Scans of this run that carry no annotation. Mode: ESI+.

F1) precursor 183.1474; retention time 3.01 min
85.065;41, 156.138;999, 157.136;46, 159.967;110, 183.149;383

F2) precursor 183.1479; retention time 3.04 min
141.959;49, 143.978;45, 156.137;999, 157.140;48, 159.969;68, 161.097;46, 183.145;517

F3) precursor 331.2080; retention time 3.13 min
183.036;114, 196.987;114, 216.950;97, 285.168;94, 286.972;121, 302.067;107, 302.359;94, 302.912;97, 329.190;151, 331.203;999

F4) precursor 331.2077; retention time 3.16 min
77.007;78, 149.059;168, 155.011;84, 191.092;84, 269.925;90, 285.005;87, 285.089;96, 288.939;108, 290.039;102, 331.207;999

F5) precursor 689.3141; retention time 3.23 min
120.080;345, 132.080;135, 159.089;182, 186.093;126, 292.133;118, 611.619;138, 672.823;135, 683.526;168, 685.779;121, 689.318;999

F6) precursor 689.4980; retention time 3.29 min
115.085;271, 120.081;609, 130.062;999, 136.076;794, 159.089;324, 191.076;331, 325.163;304, 523.428;271, 666.203;271, 683.715;364

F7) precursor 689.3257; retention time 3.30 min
120.083;642, 136.073;999, 159.089;797, 197.099;594, 395.711;571, 445.925;500, 538.441;500, 584.350;547, 680.173;666, 686.762;487

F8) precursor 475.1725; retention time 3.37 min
239.939;80, 269.131;76, 299.137;999, 300.141;225, 301.734;72, 348.909;82, 386.962;74, 417.174;80, 426.002;72, 475.165;351

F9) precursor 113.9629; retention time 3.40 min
84.962;138, 90.949;999, 91.944;107, 100.945;82, 108.958;107, 113.966;398

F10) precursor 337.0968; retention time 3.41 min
209.117;69, 228.102;69, 246.936;58, 255.935;58, 274.174;63, 274.822;58, 287.098;60, 294.884;108, 314.044;75, 337.102;999

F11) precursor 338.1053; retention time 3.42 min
192.885;397, 208.935;225, 234.906;218, 279.207;198, 288.986;185, 294.157;185, 314.902;225, 335.066;179, 336.258;198, 338.104;999

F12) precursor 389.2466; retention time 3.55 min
123.007;67, 126.091;65, 179.009;77, 233.131;63, 245.132;71, 345.007;63, 352.921;63, 382.339;75, 383.159;71, 389.247;999

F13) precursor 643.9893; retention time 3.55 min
208.099;636, 246.058;527, 375.887;636, 393.091;618, 443.175;618, 495.045;545, 546.958;545, 571.333;672, 610.854;581, 641.363;999

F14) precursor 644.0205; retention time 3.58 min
373.934;97, 426.842;110, 464.355;113, 466.520;97, 566.986;100, 603.800;93, 625.071;119, 630.324;126, 641.354;113, 644.017;999

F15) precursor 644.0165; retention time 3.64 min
297.132;146, 373.059;99, 384.056;93, 451.227;136, 473.117;125, 487.015;99, 544.576;104, 607.548;104, 626.034;117, 644.009;999

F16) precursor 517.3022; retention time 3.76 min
126.023;190, 209.132;213, 227.141;324, 319.247;168, 337.251;248, 462.267;999, 463.264;418, 464.289;94, 480.279;328, 498.294;102

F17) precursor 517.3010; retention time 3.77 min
126.024;163, 199.146;79, 208.059;83, 213.163;94, 319.243;83, 337.250;409, 462.264;999, 463.274;300, 480.277;371, 498.285;130

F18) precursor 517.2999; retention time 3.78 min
126.023;182, 208.061;152, 213.162;91, 227.140;167, 319.239;133, 337.248;203, 462.266;999, 463.271;285, 480.273;254, 481.280;136

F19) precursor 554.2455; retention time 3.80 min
430.962;34, 453.267;34, 482.236;57, 500.214;120, 518.231;75, 519.218;63, 534.178;43, 536.225;95, 537.239;70, 554.243;999

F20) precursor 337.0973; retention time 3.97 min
125.020;80, 186.037;125, 213.024;77, 235.018;85, 294.911;135, 297.021;80, 300.041;98, 313.049;77, 331.217;164, 337.102;999

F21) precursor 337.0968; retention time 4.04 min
142.078;62, 211.090;69, 265.702;72, 295.207;95, 296.152;59, 310.012;98, 313.038;80, 313.157;67, 333.216;72, 337.101;999

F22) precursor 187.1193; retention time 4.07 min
84.963;101, 112.989;71, 115.979;82, 119.976;93, 140.986;88, 162.966;88, 163.001;110, 164.966;85, 181.947;107, 187.123;999

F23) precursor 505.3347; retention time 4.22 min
173.016;97, 218.881;88, 301.115;94, 342.805;88, 345.303;111, 356.177;85, 380.702;111, 463.156;154, 474.118;85, 505.342;999

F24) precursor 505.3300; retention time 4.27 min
122.083;82, 263.107;100, 294.982;85, 343.059;91, 412.499;100, 434.968;100, 443.073;91, 473.890;91, 478.529;94, 505.334;999

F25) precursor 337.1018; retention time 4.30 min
136.010;78, 162.052;60, 227.083;75, 254.019;73, 299.677;103, 303.738;78, 312.804;85, 317.088;85, 334.665;63, 337.103;999

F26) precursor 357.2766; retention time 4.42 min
81.071;135, 161.130;217, 163.150;113, 189.164;151, 207.102;126, 211.103;107, 233.072;110, 249.936;166, 339.253;110, 357.275;999

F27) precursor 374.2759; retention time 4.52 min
145.100;79, 199.146;53, 213.162;57, 239.178;98, 245.152;75, 254.201;60, 337.251;51, 355.262;999, 356.265;312, 374.275;97

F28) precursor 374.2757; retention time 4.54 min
145.101;64, 159.115;56, 213.163;54, 239.178;98, 245.151;74, 254.201;61, 337.250;55, 355.262;999, 356.265;283, 374.276;95

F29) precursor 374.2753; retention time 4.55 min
159.116;64, 199.147;47, 213.162;63, 239.177;96, 245.151;74, 254.200;55, 337.251;50, 355.261;999, 356.264;281, 374.275;101

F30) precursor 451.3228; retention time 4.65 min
135.117;71, 175.148;55, 201.161;146, 254.202;63, 321.258;72, 339.268;133, 414.299;999, 415.301;373, 432.313;246, 433.315;112

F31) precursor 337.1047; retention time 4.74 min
201.173;62, 225.901;55, 249.988;67, 294.231;62, 295.994;55, 299.684;53, 315.082;53, 331.212;104, 332.219;65, 337.101;999

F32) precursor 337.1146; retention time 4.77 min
99.992;999, 230.923;804, 236.049;832, 287.138;749, 295.021;943, 298.911;638, 298.959;638, 309.905;860, 313.204;638, 317.098;749

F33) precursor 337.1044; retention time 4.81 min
122.044;97, 149.996;90, 174.971;104, 177.005;114, 217.047;104, 287.146;101, 306.900;101, 331.214;225, 335.218;141, 337.104;999

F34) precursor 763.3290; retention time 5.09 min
211.124;44, 241.128;40, 299.138;999, 300.144;228, 475.165;592, 476.171;115, 477.187;50, 761.306;57

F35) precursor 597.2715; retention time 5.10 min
175.136;174, 297.121;135, 311.132;135, 314.066;110, 384.016;103, 465.210;116, 524.575;106, 526.508;103, 574.096;116, 597.270;999

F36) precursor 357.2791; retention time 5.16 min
107.087;62, 109.100;86, 119.088;119, 133.066;84, 135.116;101, 257.225;78, 275.196;96, 288.120;81, 355.195;70, 357.275;999

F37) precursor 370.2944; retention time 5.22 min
121.106;82, 149.132;99, 193.911;80, 221.955;78, 317.764;85, 319.022;99, 353.003;82, 354.897;78, 368.274;124, 370.291;999

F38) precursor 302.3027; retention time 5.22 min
116.997;59, 172.890;78, 208.979;86, 241.921;78, 256.958;81, 269.939;86, 273.022;70, 283.208;65, 283.250;73, 302.305;999

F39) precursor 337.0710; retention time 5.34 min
107.084;783, 247.000;621, 249.901;972, 259.270;783, 275.109;621, 289.150;621, 292.952;783, 293.126;999, 296.144;621, 311.135;864

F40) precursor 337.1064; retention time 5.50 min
140.143;524, 193.111;549, 200.967;799, 277.069;824, 295.367;999, 296.899;549, 314.972;749, 331.065;599, 331.209;999, 335.042;899

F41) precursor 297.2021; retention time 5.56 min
81.069;96, 85.027;77, 92.061;62, 125.099;76, 232.927;98, 245.085;59, 250.936;68, 255.941;66, 282.276;68, 297.200;999

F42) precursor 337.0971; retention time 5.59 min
83.049;882, 103.077;735, 117.072;823, 207.074;735, 237.129;999, 271.913;764, 301.086;940, 321.322;735, 329.142;911, 335.066;882

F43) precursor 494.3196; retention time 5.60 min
104.108;154, 120.011;103, 124.999;148, 155.004;106, 173.017;145, 184.070;569, 313.271;106, 361.238;116, 443.018;122, 494.324;999

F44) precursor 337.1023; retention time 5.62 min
157.958;81, 182.984;70, 234.926;131, 248.132;83, 259.169;86, 261.014;70, 261.084;86, 294.008;70, 294.126;78, 337.104;999

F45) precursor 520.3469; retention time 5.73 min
125.001;96, 170.899;86, 184.072;999, 246.953;80, 256.033;89, 360.855;92, 398.118;89, 427.150;92, 442.842;114, 455.133;102

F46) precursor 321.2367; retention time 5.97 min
107.091;89, 125.135;76, 153.166;69, 245.228;66, 258.002;89, 262.961;82, 281.005;76, 301.219;126, 319.224;94, 321.240;999

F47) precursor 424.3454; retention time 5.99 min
85.030;999, 139.148;293, 163.028;312, 175.097;275, 353.081;394, 360.433;284, 370.171;357, 411.775;293, 414.840;339, 422.317;293

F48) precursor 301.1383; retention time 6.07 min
123.119;81, 165.048;81, 189.163;81, 242.288;133, 243.065;87, 243.279;97, 257.923;107, 290.166;84, 299.114;84, 301.138;999

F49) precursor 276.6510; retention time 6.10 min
86.097;726, 98.986;337, 149.023;999, 158.046;532, 162.944;337, 167.021;337, 167.067;376, 184.071;908, 267.711;389, 267.838;558

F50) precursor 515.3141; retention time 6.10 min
86.098;77, 104.108;695, 146.981;158, 184.069;54, 198.963;59, 313.272;168, 459.246;999, 460.254;133, 478.329;84, 515.316;724

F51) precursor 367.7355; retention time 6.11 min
84.965;199, 158.035;265, 184.072;527, 216.974;269, 257.150;217, 268.146;291, 275.153;479, 277.151;999, 286.160;203, 332.220;184

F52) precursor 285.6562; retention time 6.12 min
112.990;660, 119.016;518, 136.928;731, 167.044;500, 174.955;500, 184.073;624, 210.963;518, 216.981;999, 267.811;535, 275.158;785

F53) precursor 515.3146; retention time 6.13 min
86.098;87, 104.108;785, 146.982;46, 184.074;54, 313.275;181, 459.195;57, 459.247;742, 460.250;148, 478.332;102, 515.313;999

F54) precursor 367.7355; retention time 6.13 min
86.098;233, 124.999;290, 167.044;361, 184.073;818, 246.985;209, 275.150;557, 277.156;999, 286.161;771, 293.163;228, 297.169;238

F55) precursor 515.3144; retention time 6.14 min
86.100;47, 104.108;549, 124.998;36, 146.983;87, 198.965;40, 313.270;96, 459.248;609, 460.249;82, 478.328;39, 515.315;999

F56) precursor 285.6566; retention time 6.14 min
95.088;349, 104.105;523, 125.001;279, 136.931;349, 149.042;372, 172.950;906, 180.958;349, 184.069;999, 262.001;325, 280.130;314

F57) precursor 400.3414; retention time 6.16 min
85.033;258, 141.124;68, 184.072;79, 267.860;65, 280.940;65, 319.218;81, 356.253;68, 398.213;76, 398.335;138, 400.343;999

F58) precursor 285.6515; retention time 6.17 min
83.090;571, 104.109;634, 112.994;824, 167.020;555, 184.072;745, 228.974;999, 240.100;967, 276.807;714, 276.871;714, 277.151;761

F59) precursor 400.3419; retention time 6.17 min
85.031;431, 95.087;139, 124.994;80, 144.112;92, 239.020;112, 283.262;83, 318.655;86, 341.253;115, 342.283;127, 400.338;999

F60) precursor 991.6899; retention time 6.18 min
104.108;92, 184.072;779, 459.246;73, 478.323;87, 496.340;999, 497.346;154, 498.344;94, 518.307;94, 628.902;53, 874.929;51

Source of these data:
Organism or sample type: Homo sapiens
MS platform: impact
Study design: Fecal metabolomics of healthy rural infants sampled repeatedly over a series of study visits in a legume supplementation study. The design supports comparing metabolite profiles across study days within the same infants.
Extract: ethanol-water (9:1)
Clinical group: healthy
Method: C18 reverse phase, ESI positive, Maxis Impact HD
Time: day 0
Material: feces
Project: Malawi Legume Study
Keywords: Stool, metabolomics
Repository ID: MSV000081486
